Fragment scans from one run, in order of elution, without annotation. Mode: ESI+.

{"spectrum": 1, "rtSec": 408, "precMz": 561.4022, "ions": [[133.090, 38], [135.056, 40], [165.051, 35], [201.119, 50], [205.090, 35], [262.062, 39], [374.094, 35], [380.852, 38], [388.919, 37], [404.849, 35], [407.199, 38], [428.156, 37], [428.865, 36], [495.247, 36], [499.045, 37], [507.515, 43], [516.824, 37], [561.400, 999]]}

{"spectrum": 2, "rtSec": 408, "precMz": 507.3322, "ions": [[110.078, 157], [121.083, 121], [158.966, 121], [195.906, 117], [208.975, 137], [313.212, 107], [318.884, 111], [334.863, 107], [352.870, 100], [383.034, 107], [383.923, 113], [405.790, 113], [406.837, 123], [426.833, 127], [443.277, 107], [447.339, 125], [451.833, 157], [507.332, 999]]}

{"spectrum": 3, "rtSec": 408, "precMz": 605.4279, "ions": [[107.965, 130], [170.054, 166], [209.079, 130], [254.994, 130], [286.985, 173], [292.878, 188], [319.175, 130], [361.147, 133], [423.393, 194], [424.837, 182], [436.270, 173], [445.010, 136], [508.326, 173], [509.305, 151], [525.306, 142], [531.776, 194], [534.772, 173], [605.426, 999]]}

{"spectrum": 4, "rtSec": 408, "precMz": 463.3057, "ions": [[206.065, 146], [223.959, 111], [240.048, 140], [292.916, 107], [301.375, 103], [301.859, 119], [306.915, 99], [317.868, 129], [337.204, 133], [349.852, 109], [365.353, 129], [370.885, 121], [400.902, 113], [405.249, 121], [419.188, 107], [421.274, 105], [430.325, 109], [463.307, 999]]}

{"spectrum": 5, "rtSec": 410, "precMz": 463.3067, "ions": [[120.967, 282], [166.055, 356], [262.923, 319], [263.786, 383], [289.164, 345], [308.902, 313], [337.206, 313], [338.898, 579], [339.225, 319], [352.668, 361], [359.217, 303], [386.828, 436], [389.846, 308], [395.003, 340], [401.153, 276], [418.965, 287], [441.858, 367], [463.308, 999]]}

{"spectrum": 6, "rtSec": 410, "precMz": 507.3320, "ions": [[135.005, 205], [137.064, 236], [177.133, 228], [291.144, 213], [325.022, 213], [326.916, 221], [337.840, 236], [343.885, 228], [362.957, 205], [374.995, 236], [379.161, 252], [381.198, 209], [394.077, 228], [407.062, 221], [410.805, 205], [434.206, 217], [496.261, 228], [507.337, 999]]}

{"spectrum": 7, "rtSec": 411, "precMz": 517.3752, "ions": [[147.121, 342], [185.112, 412], [267.057, 342], [269.094, 361], [270.316, 335], [328.898, 406], [366.827, 354], [374.875, 458], [375.855, 354], [382.314, 419], [397.173, 419], [426.827, 335], [437.206, 348], [452.247, 380], [455.835, 387], [490.219, 387], [515.531, 335], [517.374, 999]]}

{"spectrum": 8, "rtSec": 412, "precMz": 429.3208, "ions": [[104.106, 102], [174.146, 106], [177.072, 130], [184.076, 157], [206.926, 102], [259.030, 108], [294.906, 170], [316.330, 104], [320.198, 106], [327.888, 106], [339.239, 113], [342.344, 126], [344.849, 111], [352.867, 161], [363.329, 139], [388.346, 157], [403.920, 104], [429.321, 999]]}

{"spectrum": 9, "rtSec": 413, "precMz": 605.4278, "ions": [[212.930, 76], [262.927, 55], [291.229, 58], [308.332, 78], [333.265, 63], [334.234, 94], [335.230, 66], [337.248, 67], [340.266, 62], [483.308, 58], [484.792, 53], [507.304, 61], [520.777, 53], [529.145, 53], [537.131, 67], [544.165, 58], [563.338, 57], [605.426, 999]]}

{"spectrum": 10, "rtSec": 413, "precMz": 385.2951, "ions": [[110.105, 196], [124.011, 162], [181.083, 214], [230.910, 276], [242.905, 224], [267.161, 176], [269.306, 179], [281.903, 227], [292.902, 169], [317.194, 186], [323.882, 190], [324.330, 193], [335.398, 172], [336.174, 162], [336.883, 224], [350.895, 155], [369.213, 172], [385.295, 999]]}

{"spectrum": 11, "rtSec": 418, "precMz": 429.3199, "ions": [[138.997, 119], [164.017, 86], [184.068, 88], [230.076, 97], [247.129, 98], [287.687, 103], [294.895, 97], [311.310, 103], [323.854, 97], [324.061, 100], [337.391, 95], [341.240, 116], [357.875, 89], [382.863, 98], [386.325, 103], [409.161, 89], [422.325, 89], [429.323, 999]]}

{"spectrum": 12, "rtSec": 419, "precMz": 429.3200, "ions": [[164.149, 115], [171.044, 126], [295.038, 134], [296.890, 115], [310.899, 113], [311.299, 158], [311.380, 152], [312.910, 172], [358.908, 124], [360.882, 118], [369.244, 126], [371.811, 115], [373.263, 128], [387.848, 115], [390.821, 130], [399.357, 138], [413.885, 154], [429.320, 999]]}

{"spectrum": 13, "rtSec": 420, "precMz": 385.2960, "ions": [[188.919, 202], [193.117, 232], [216.924, 219], [221.865, 245], [246.926, 354], [270.329, 202], [271.128, 245], [294.164, 295], [296.719, 211], [300.844, 249], [312.920, 207], [313.004, 240], [334.858, 308], [338.356, 236], [354.877, 211], [367.292, 228], [367.872, 308], [385.296, 999]]}

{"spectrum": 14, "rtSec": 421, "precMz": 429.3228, "ions": [[279.157, 246], [280.955, 246], [283.932, 300], [304.115, 251], [310.911, 261], [311.294, 458], [312.303, 256], [312.909, 251], [323.123, 246], [336.313, 261], [349.871, 295], [350.877, 266], [356.893, 236], [363.704, 305], [368.854, 246], [384.305, 379], [385.191, 295], [429.321, 999]]}

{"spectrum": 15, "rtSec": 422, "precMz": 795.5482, "ions": [[184.074, 311], [304.927, 130], [522.846, 145], [542.472, 139], [610.743, 148], [611.038, 130], [611.264, 136], [628.779, 145], [632.740, 125], [668.089, 133], [671.158, 163], [677.266, 196], [686.679, 130], [700.753, 122], [727.570, 122], [728.803, 125], [734.525, 169], [795.543, 999]]}

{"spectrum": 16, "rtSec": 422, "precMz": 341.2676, "ions": [[116.054, 965], [144.930, 457], [180.928, 491], [186.933, 440], [191.946, 474], [198.909, 483], [204.930, 491], [240.263, 440], [240.282, 517], [254.921, 669], [262.936, 440], [278.887, 449], [290.903, 517], [298.256, 999], [299.905, 533], [316.188, 491], [321.387, 483], [339.155, 491]]}

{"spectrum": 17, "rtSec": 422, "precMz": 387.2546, "ions": [[111.123, 261], [126.945, 234], [141.042, 325], [250.964, 270], [280.715, 252], [294.874, 252], [296.335, 234], [298.910, 298], [300.036, 289], [324.911, 275], [351.850, 275], [352.213, 247], [360.213, 238], [373.297, 252], [385.180, 284], [385.254, 270], [385.295, 999], [387.259, 358]]}

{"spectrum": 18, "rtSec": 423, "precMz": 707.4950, "ions": [[133.079, 48], [140.145, 40], [167.896, 51], [184.077, 244], [186.063, 67], [345.141, 52], [357.250, 35], [363.196, 39], [494.821, 35], [502.818, 60], [573.892, 48], [594.790, 34], [600.716, 61], [607.820, 56], [610.718, 42], [621.120, 37], [630.784, 33], [707.494, 999]]}

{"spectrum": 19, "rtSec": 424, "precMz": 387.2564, "ions": [[102.055, 281], [109.103, 330], [183.105, 308], [195.030, 275], [237.109, 324], [241.212, 275], [247.245, 324], [284.244, 999], [284.862, 351], [310.885, 324], [334.877, 302], [336.930, 335], [338.896, 421], [343.866, 313], [349.811, 319], [370.243, 367], [385.160, 292], [385.302, 454]]}

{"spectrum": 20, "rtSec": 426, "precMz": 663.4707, "ions": [[136.066, 39], [392.901, 24], [437.197, 27], [451.346, 23], [460.863, 23], [499.774, 22], [510.770, 26], [514.682, 22], [533.797, 22], [548.775, 23], [548.827, 37], [580.720, 23], [584.761, 24], [598.752, 22], [616.323, 25], [646.207, 24], [660.973, 21], [663.473, 999]]}

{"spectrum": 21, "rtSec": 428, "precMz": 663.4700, "ions": [[184.076, 119], [206.088, 175], [239.130, 108], [249.130, 116], [285.134, 111], [371.880, 204], [389.123, 124], [495.858, 114], [500.669, 106], [513.229, 106], [524.900, 126], [542.843, 124], [547.773, 188], [550.871, 116], [554.806, 116], [584.241, 152], [594.775, 163], [663.471, 999]]}

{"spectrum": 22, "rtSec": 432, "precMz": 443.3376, "ions": [[110.072, 60], [210.113, 47], [237.026, 49], [240.035, 48], [296.883, 47], [301.089, 50], [304.903, 52], [317.960, 57], [320.193, 50], [325.920, 50], [335.281, 50], [336.861, 48], [339.217, 57], [344.886, 56], [360.330, 60], [363.765, 50], [383.171, 70], [443.338, 999]]}

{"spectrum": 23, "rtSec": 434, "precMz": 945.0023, "ions": [[635.863, 999], [728.217, 690], [756.505, 380], [769.142, 464], [779.654, 324], [780.699, 633], [785.672, 464], [793.048, 281], [799.810, 633], [813.097, 478], [820.394, 647], [832.661, 422], [839.561, 281], [842.280, 788], [845.685, 450], [872.641, 324], [879.002, 352], [898.665, 225]]}

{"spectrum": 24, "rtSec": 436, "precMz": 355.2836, "ions": [[167.072, 401], [181.091, 366], [185.085, 394], [194.902, 422], [200.933, 429], [210.939, 366], [222.912, 436], [248.935, 324], [262.901, 324], [265.148, 317], [288.897, 450], [293.713, 471], [312.908, 359], [314.916, 436], [320.863, 352], [330.904, 331], [338.206, 331], [355.284, 999]]}

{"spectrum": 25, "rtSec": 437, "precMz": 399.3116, "ions": [[138.133, 131], [158.961, 127], [238.948, 111], [269.927, 121], [278.286, 109], [281.182, 111], [292.337, 113], [299.904, 107], [312.878, 105], [320.888, 123], [332.216, 107], [337.200, 107], [338.228, 115], [339.903, 103], [349.261, 100], [358.825, 98], [365.353, 139], [399.309, 999]]}

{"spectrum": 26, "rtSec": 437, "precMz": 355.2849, "ions": [[99.061, 327], [125.000, 364], [157.010, 382], [212.921, 308], [215.014, 314], [224.907, 370], [230.933, 395], [246.079, 426], [248.935, 314], [249.038, 302], [252.875, 364], [264.899, 345], [309.903, 432], [312.284, 302], [327.892, 364], [330.958, 327], [338.364, 302], [355.283, 999]]}

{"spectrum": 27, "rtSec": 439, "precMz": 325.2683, "ions": [[152.942, 118], [211.136, 125], [219.883, 130], [226.906, 200], [230.962, 101], [234.929, 94], [244.912, 240], [246.089, 90], [249.912, 120], [260.920, 196], [262.921, 106], [269.927, 118], [280.938, 118], [281.205, 99], [290.892, 155], [300.267, 85], [314.852, 104], [325.267, 999]]}

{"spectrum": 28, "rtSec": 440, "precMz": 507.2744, "ions": [[132.089, 61], [195.138, 75], [197.075, 70], [217.159, 78], [226.951, 72], [264.271, 64], [276.903, 60], [298.945, 72], [304.913, 79], [311.267, 62], [344.889, 71], [352.872, 107], [360.198, 74], [361.302, 61], [386.036, 67], [414.241, 70], [414.841, 74], [507.275, 999]]}

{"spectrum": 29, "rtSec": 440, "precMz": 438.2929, "ions": [[133.088, 545], [146.099, 579], [149.102, 715], [153.134, 613], [182.059, 863], [322.919, 749], [337.207, 749], [350.903, 613], [357.235, 727], [368.378, 760], [368.891, 556], [391.875, 874], [393.256, 590], [394.868, 670], [397.352, 897], [415.303, 602], [429.294, 772], [438.291, 999]]}

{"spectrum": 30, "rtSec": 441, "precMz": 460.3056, "ions": [[101.060, 517], [230.028, 584], [262.914, 533], [324.897, 533], [336.854, 550], [340.230, 610], [358.365, 508], [362.354, 491], [372.940, 483], [379.254, 474], [385.895, 610], [386.908, 474], [391.856, 559], [414.829, 542], [415.733, 533], [416.858, 508], [458.428, 999], [460.312, 525]]}

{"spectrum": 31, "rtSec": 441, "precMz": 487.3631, "ions": [[95.097, 162], [133.107, 156], [135.005, 159], [150.100, 141], [159.119, 144], [250.974, 150], [294.898, 221], [312.912, 183], [324.850, 144], [332.913, 133], [340.887, 133], [365.152, 168], [376.851, 171], [403.229, 136], [419.181, 171], [446.867, 174], [485.349, 139], [487.361, 999]]}

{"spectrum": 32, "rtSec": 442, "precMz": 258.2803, "ions": [[127.943, 342], [164.926, 361], [173.932, 361], [178.939, 374], [180.938, 316], [182.917, 342], [194.909, 380], [198.923, 638], [199.041, 348], [200.924, 999], [209.039, 387], [216.929, 606], [218.942, 470], [219.939, 329], [223.933, 322], [234.939, 928], [236.946, 632], [240.899, 561]]}

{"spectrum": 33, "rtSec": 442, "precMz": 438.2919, "ions": [[171.036, 299], [184.062, 249], [185.052, 290], [223.974, 258], [238.149, 249], [265.275, 272], [282.913, 285], [295.195, 235], [303.965, 262], [318.930, 249], [340.928, 276], [352.840, 262], [364.863, 235], [367.849, 304], [370.875, 267], [376.890, 378], [378.146, 249], [438.290, 999]]}

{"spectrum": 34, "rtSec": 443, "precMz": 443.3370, "ions": [[124.997, 109], [156.930, 123], [171.039, 111], [181.021, 125], [195.990, 123], [222.028, 103], [237.133, 111], [244.151, 166], [250.940, 103], [275.055, 164], [290.129, 117], [345.229, 111], [359.858, 129], [362.871, 111], [381.773, 109], [390.872, 107], [411.318, 127], [443.335, 999]]}

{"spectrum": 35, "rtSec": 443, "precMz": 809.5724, "ions": [[166.090, 311], [184.074, 683], [186.080, 242], [191.062, 260], [207.999, 265], [279.819, 283], [398.896, 274], [511.225, 288], [520.427, 232], [569.248, 256], [606.584, 265], [607.820, 302], [625.516, 256], [627.542, 237], [725.754, 302], [731.691, 242], [751.551, 251], [809.579, 999]]}

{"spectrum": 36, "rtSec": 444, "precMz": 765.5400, "ions": [[184.074, 408], [203.060, 220], [221.118, 188], [288.910, 191], [292.905, 162], [341.295, 159], [375.188, 173], [421.270, 159], [526.031, 180], [612.753, 159], [616.698, 159], [628.542, 195], [631.780, 180], [641.773, 202], [676.200, 224], [702.756, 184], [723.964, 195], [765.533, 999]]}

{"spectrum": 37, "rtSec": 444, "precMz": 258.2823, "ions": [[119.084, 481], [120.926, 431], [170.906, 510], [196.944, 374], [198.920, 999], [199.920, 704], [200.927, 367], [201.930, 424], [210.919, 402], [216.928, 460], [218.913, 424], [232.959, 395], [234.942, 410], [235.946, 424], [236.949, 992], [252.945, 676], [254.962, 532], [254.984, 381]]}

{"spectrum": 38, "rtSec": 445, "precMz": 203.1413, "ions": [[102.942, 464], [119.963, 259], [129.080, 464], [134.942, 401], [143.995, 580], [159.972, 205], [160.967, 928], [162.002, 303], [164.966, 999], [165.944, 500], [166.938, 437], [167.041, 571], [174.949, 473], [175.969, 259], [176.979, 500], [178.976, 455], [191.943, 518], [201.139, 392]]}

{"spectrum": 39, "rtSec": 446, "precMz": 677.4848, "ions": [[134.088, 117], [135.005, 169], [137.059, 112], [159.039, 100], [184.073, 96], [206.117, 114], [239.148, 123], [420.804, 131], [457.204, 100], [475.356, 100], [488.779, 112], [492.851, 127], [538.276, 121], [546.800, 117], [571.768, 100], [574.779, 104], [607.731, 112], [677.485, 999]]}

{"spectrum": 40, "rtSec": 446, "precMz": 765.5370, "ions": [[155.123, 846], [184.074, 736], [190.119, 763], [308.891, 708], [413.257, 611], [515.301, 611], [548.761, 611], [554.764, 805], [565.555, 666], [620.728, 999], [625.278, 652], [644.716, 680], [655.418, 736], [678.491, 763], [709.532, 666], [762.597, 652], [763.110, 763], [765.538, 930]]}

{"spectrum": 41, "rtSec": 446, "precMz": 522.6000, "ions": [[184.076, 139], [193.045, 164], [214.918, 136], [308.346, 161], [354.885, 125], [360.890, 136], [363.962, 127], [365.372, 127], [390.841, 139], [392.854, 133], [404.857, 153], [405.863, 173], [416.854, 170], [456.779, 130], [460.923, 153], [466.545, 300], [505.253, 144], [522.600, 999]]}

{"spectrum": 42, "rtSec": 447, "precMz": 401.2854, "ions": [[99.028, 283], [109.105, 261], [116.015, 253], [116.056, 257], [130.052, 240], [192.956, 249], [238.255, 403], [240.266, 596], [241.273, 369], [270.860, 249], [293.178, 249], [298.264, 999], [299.265, 244], [320.945, 313], [321.200, 291], [339.203, 291], [340.340, 257], [353.211, 283]]}

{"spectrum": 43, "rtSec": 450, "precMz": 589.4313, "ions": [[125.135, 44], [151.077, 48], [279.899, 30], [282.913, 27], [313.061, 34], [335.861, 32], [356.164, 36], [363.852, 42], [370.882, 43], [435.854, 46], [447.882, 38], [473.834, 31], [484.810, 40], [494.830, 47], [547.177, 31], [554.876, 64], [581.968, 26], [589.433, 999]]}

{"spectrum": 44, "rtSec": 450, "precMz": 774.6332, "ions": [[135.116, 135], [164.014, 161], [184.073, 999], [185.085, 164], [186.077, 127], [200.952, 173], [226.097, 135], [304.941, 132], [338.104, 138], [385.293, 124], [392.290, 121], [508.309, 124], [581.195, 135], [598.786, 153], [605.570, 153], [639.049, 127], [670.534, 150], [772.624, 138]]}

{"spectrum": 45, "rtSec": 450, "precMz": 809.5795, "ions": [[105.071, 400], [146.984, 368], [184.077, 918], [185.068, 356], [208.002, 999], [249.126, 362], [311.215, 287], [462.312, 362], [625.522, 325], [627.534, 293], [665.781, 356], [683.912, 331], [689.205, 287], [694.681, 337], [711.812, 293], [759.283, 300], [806.585, 462], [809.569, 393]]}

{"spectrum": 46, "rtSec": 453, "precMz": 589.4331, "ions": [[105.073, 172], [158.964, 110], [197.081, 155], [222.906, 108], [257.179, 115], [262.140, 108], [263.204, 128], [374.271, 164], [375.276, 153], [392.294, 133], [426.174, 115], [426.330, 110], [435.842, 135], [450.839, 133], [535.421, 117], [566.789, 110], [584.597, 117], [589.430, 999]]}

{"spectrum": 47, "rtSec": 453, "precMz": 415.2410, "ions": [[109.099, 148], [111.081, 145], [112.991, 160], [137.020, 141], [177.011, 165], [185.052, 148], [193.197, 145], [213.985, 172], [233.123, 153], [264.116, 165], [284.875, 155], [295.197, 456], [302.932, 187], [313.209, 999], [314.206, 201], [321.204, 206], [331.215, 791], [332.218, 262]]}

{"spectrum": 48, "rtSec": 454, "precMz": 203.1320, "ions": [[95.091, 574], [128.082, 694], [128.989, 351], [131.004, 500], [141.939, 416], [142.963, 462], [143.995, 999], [153.041, 426], [156.183, 601], [167.942, 638], [178.976, 786], [180.987, 333], [187.102, 407], [191.059, 398], [191.095, 509], [194.907, 509], [196.004, 481], [196.924, 361]]}

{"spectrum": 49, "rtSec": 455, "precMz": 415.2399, "ions": [[119.084, 315], [153.021, 315], [163.015, 402], [181.027, 310], [181.155, 330], [292.766, 320], [295.190, 349], [296.201, 325], [313.207, 999], [317.035, 291], [330.868, 330], [331.217, 625], [332.221, 625], [338.869, 349], [339.219, 791], [354.864, 310], [363.302, 310], [413.296, 553]]}

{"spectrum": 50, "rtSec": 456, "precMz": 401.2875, "ions": [[109.101, 236], [116.019, 471], [171.122, 262], [238.258, 284], [240.271, 633], [252.272, 240], [265.268, 266], [298.262, 999], [300.272, 275], [303.157, 301], [313.202, 262], [332.176, 244], [337.206, 428], [358.353, 331], [362.248, 292], [365.365, 244], [374.902, 380], [399.318, 244]]}

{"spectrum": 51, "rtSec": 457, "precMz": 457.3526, "ions": [[144.102, 38], [197.083, 33], [207.135, 24], [256.907, 24], [261.133, 30], [264.276, 27], [267.090, 25], [282.893, 28], [293.185, 24], [294.925, 30], [295.191, 73], [295.278, 30], [331.220, 57], [337.212, 30], [343.189, 25], [360.376, 25], [404.805, 27], [457.353, 999]]}

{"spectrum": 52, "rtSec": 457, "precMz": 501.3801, "ions": [[135.005, 74], [158.969, 80], [219.146, 68], [247.173, 68], [259.113, 91], [310.923, 106], [320.909, 74], [322.869, 82], [343.213, 66], [391.974, 60], [400.874, 68], [420.831, 82], [427.247, 83], [442.180, 66], [457.289, 65], [471.191, 83], [493.136, 62], [501.380, 999]]}

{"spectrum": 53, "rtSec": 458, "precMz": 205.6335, "ions": [[98.974, 230], [100.992, 70], [109.101, 148], [111.083, 69], [112.993, 80], [125.985, 81], [131.002, 999], [132.004, 83], [132.996, 64], [135.090, 70], [149.013, 278], [161.124, 99], [166.103, 69], [167.023, 73], [174.983, 84], [175.099, 72], [175.956, 100], [187.132, 65]]}

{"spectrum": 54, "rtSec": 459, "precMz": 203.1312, "ions": [[98.974, 259], [100.993, 144], [112.991, 432], [119.003, 74], [123.111, 108], [131.003, 999], [131.086, 38], [137.962, 74], [149.015, 288], [150.015, 31], [156.960, 101], [158.921, 120], [167.023, 279], [169.074, 178], [185.033, 113], [190.979, 132]]}

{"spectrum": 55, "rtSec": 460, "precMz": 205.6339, "ions": [[95.085, 129], [96.996, 118], [103.958, 150], [112.991, 612], [114.000, 148], [126.952, 142], [131.002, 999], [132.002, 166], [133.003, 132], [137.134, 121], [149.015, 419], [149.119, 137], [150.015, 132], [156.049, 218], [160.922, 150], [167.031, 134], [173.119, 115], [190.111, 145]]}

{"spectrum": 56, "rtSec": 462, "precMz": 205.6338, "ions": [[98.978, 482], [109.103, 390], [112.989, 496], [116.984, 354], [121.083, 432], [131.002, 645], [132.002, 432], [136.950, 432], [144.004, 439], [149.013, 999], [163.121, 489], [164.972, 340], [171.961, 460], [182.984, 312], [189.040, 354], [192.948, 361], [197.050, 290], [200.952, 361]]}

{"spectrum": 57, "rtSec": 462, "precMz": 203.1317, "ions": [[98.976, 471], [101.944, 281], [110.974, 276], [111.043, 190], [113.000, 247], [131.001, 999], [141.955, 285], [143.973, 243], [146.918, 309], [157.033, 266], [159.967, 252], [161.109, 252], [164.926, 262], [167.976, 214], [171.070, 219], [175.128, 190], [176.971, 209], [187.121, 214]]}

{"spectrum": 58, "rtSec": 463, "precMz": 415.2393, "ions": [[136.929, 220], [195.013, 200], [196.123, 194], [214.918, 194], [274.890, 217], [281.139, 217], [284.886, 230], [295.197, 625], [302.890, 204], [306.859, 200], [313.204, 618], [317.868, 257], [320.906, 241], [323.184, 204], [331.219, 999], [341.240, 204], [343.191, 197], [413.321, 338]]}

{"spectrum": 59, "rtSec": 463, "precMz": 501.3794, "ions": [[96.089, 140], [123.043, 170], [139.117, 160], [171.026, 145], [212.103, 137], [238.124, 155], [256.002, 157], [314.386, 129], [317.201, 172], [356.856, 145], [363.184, 140], [386.192, 137], [405.249, 162], [416.833, 140], [426.975, 150], [442.720, 150], [499.334, 188], [501.377, 999]]}

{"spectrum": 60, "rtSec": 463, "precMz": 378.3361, "ions": [[125.000, 518], [233.157, 684], [238.877, 481], [252.986, 500], [256.936, 416], [260.881, 426], [264.128, 638], [277.891, 500], [278.886, 555], [280.878, 444], [282.177, 426], [294.327, 592], [295.886, 546], [302.846, 500], [304.142, 481], [309.059, 647], [312.922, 999], [339.210, 490]]}

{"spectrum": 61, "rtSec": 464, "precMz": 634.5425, "ions": [[176.067, 60], [296.051, 65], [304.264, 457], [305.263, 101], [305.299, 71], [306.221, 71], [324.241, 69], [324.904, 71], [350.281, 61], [351.144, 101], [351.705, 60], [353.270, 999], [354.276, 150], [371.262, 106], [373.201, 60], [406.404, 79], [535.357, 68], [582.751, 75]]}

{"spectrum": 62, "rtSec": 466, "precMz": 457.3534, "ions": [[111.117, 135], [123.080, 135], [187.118, 132], [195.971, 130], [212.114, 148], [221.157, 144], [267.083, 130], [281.094, 144], [290.909, 132], [309.084, 130], [329.198, 135], [343.202, 130], [362.039, 135], [364.863, 171], [377.059, 144], [379.054, 210], [435.128, 141], [457.352, 999]]}

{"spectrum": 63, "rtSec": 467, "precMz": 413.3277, "ions": [[120.932, 114], [125.001, 177], [142.958, 132], [159.047, 136], [163.014, 146], [219.104, 105], [292.902, 107], [313.206, 162], [316.858, 107], [319.204, 173], [331.231, 114], [337.214, 161], [339.210, 164], [340.230, 145], [345.209, 260], [350.858, 128], [359.247, 109], [413.324, 999]]}

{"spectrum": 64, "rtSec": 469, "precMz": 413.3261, "ions": [[136.933, 592], [140.957, 253], [163.018, 429], [184.068, 287], [295.195, 377], [309.928, 253], [319.195, 270], [323.234, 261], [339.229, 424], [341.240, 257], [345.211, 472], [345.241, 446], [352.878, 283], [354.862, 274], [360.255, 270], [363.218, 377], [364.255, 296], [413.326, 999]]}

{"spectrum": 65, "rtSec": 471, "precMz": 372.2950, "ions": [[95.087, 222], [98.105, 196], [107.003, 460], [109.093, 196], [125.133, 259], [255.235, 209], [268.299, 999], [269.308, 309], [270.922, 247], [290.892, 217], [310.892, 247], [319.869, 201], [322.394, 263], [322.902, 196], [326.291, 313], [327.290, 393], [328.288, 222], [369.952, 293]]}

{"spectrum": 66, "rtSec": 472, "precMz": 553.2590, "ions": [[151.041, 83], [197.053, 81], [198.991, 92], [321.212, 69], [321.919, 72], [350.854, 76], [354.873, 142], [379.246, 75], [412.833, 95], [416.253, 69], [417.264, 76], [419.185, 121], [445.770, 71], [457.885, 72], [506.351, 114], [523.164, 68], [551.114, 78], [553.260, 999]]}

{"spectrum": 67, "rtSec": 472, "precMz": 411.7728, "ions": [[175.147, 285], [273.006, 290], [294.871, 296], [317.205, 301], [318.823, 372], [319.199, 428], [321.204, 479], [322.240, 311], [322.887, 290], [337.208, 699], [339.224, 734], [345.213, 999], [346.210, 290], [347.214, 290], [352.865, 285], [359.245, 428], [363.222, 530], [371.168, 306]]}

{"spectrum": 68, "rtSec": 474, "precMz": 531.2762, "ions": [[111.043, 105], [112.052, 127], [119.086, 999], [120.091, 123], [133.067, 273], [134.996, 117], [144.088, 88], [184.073, 101], [186.074, 99], [243.101, 86], [251.144, 88], [362.853, 107], [373.166, 92], [376.322, 99], [434.866, 144], [440.888, 88], [454.756, 146], [528.957, 127]]}

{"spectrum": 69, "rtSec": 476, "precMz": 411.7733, "ions": [[97.104, 341], [119.088, 269], [184.083, 269], [190.136, 279], [206.943, 312], [225.995, 259], [308.910, 331], [314.217, 274], [331.217, 365], [337.205, 913], [345.211, 999], [346.195, 322], [348.855, 399], [355.008, 279], [357.241, 298], [363.221, 331], [370.055, 312], [409.761, 288]]}

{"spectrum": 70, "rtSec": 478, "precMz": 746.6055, "ions": [[184.076, 999], [185.079, 170], [282.281, 75], [328.703, 92], [347.181, 67], [430.903, 71], [504.341, 67], [526.305, 68], [537.530, 87], [539.523, 71], [562.313, 70], [602.439, 75], [605.770, 75], [609.799, 71], [615.335, 86], [616.807, 70], [650.069, 92], [666.695, 78]]}

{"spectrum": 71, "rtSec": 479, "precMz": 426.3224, "ions": [[263.156, 528], [264.264, 749], [288.924, 682], [295.195, 778], [303.071, 538], [304.215, 557], [339.234, 778], [342.852, 528], [351.201, 519], [360.854, 596], [364.243, 557], [366.236, 999], [384.282, 547], [385.789, 739], [395.806, 538], [417.325, 586], [420.307, 653], [421.143, 682]]}

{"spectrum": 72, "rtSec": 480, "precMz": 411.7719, "ions": [[254.286, 429], [313.047, 398], [313.206, 435], [319.192, 405], [338.208, 429], [339.008, 386], [345.213, 999], [346.220, 337], [353.276, 490], [354.219, 374], [354.881, 417], [370.880, 441], [371.165, 521], [385.291, 417], [388.904, 337], [395.320, 374], [398.265, 337], [409.217, 368]]}

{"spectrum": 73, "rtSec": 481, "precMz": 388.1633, "ions": [[117.068, 339], [132.093, 327], [147.116, 999], [148.119, 543], [161.128, 350], [170.098, 292], [189.165, 427], [271.118, 298], [287.150, 245], [307.969, 362], [328.902, 245], [337.223, 368], [343.188, 280], [345.888, 275], [356.134, 333], [357.917, 321], [370.296, 275], [386.329, 240]]}

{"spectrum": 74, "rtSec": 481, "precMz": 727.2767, "ions": [[186.088, 52], [265.262, 49], [337.282, 76], [339.293, 65], [357.194, 56], [362.275, 62], [378.239, 81], [407.307, 68], [478.323, 94], [504.344, 55], [528.346, 55], [615.780, 57], [623.289, 62], [659.292, 999], [660.298, 332], [661.297, 87], [662.300, 108], [727.272, 118]]}

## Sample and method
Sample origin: Homo sapiens
Instrument: maXis
Preparation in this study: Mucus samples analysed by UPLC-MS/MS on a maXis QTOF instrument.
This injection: material: sinus mucus
Title: CF sinusitis samples
Keywords: cystic fibrosis, sinusitis, sputum
Accession: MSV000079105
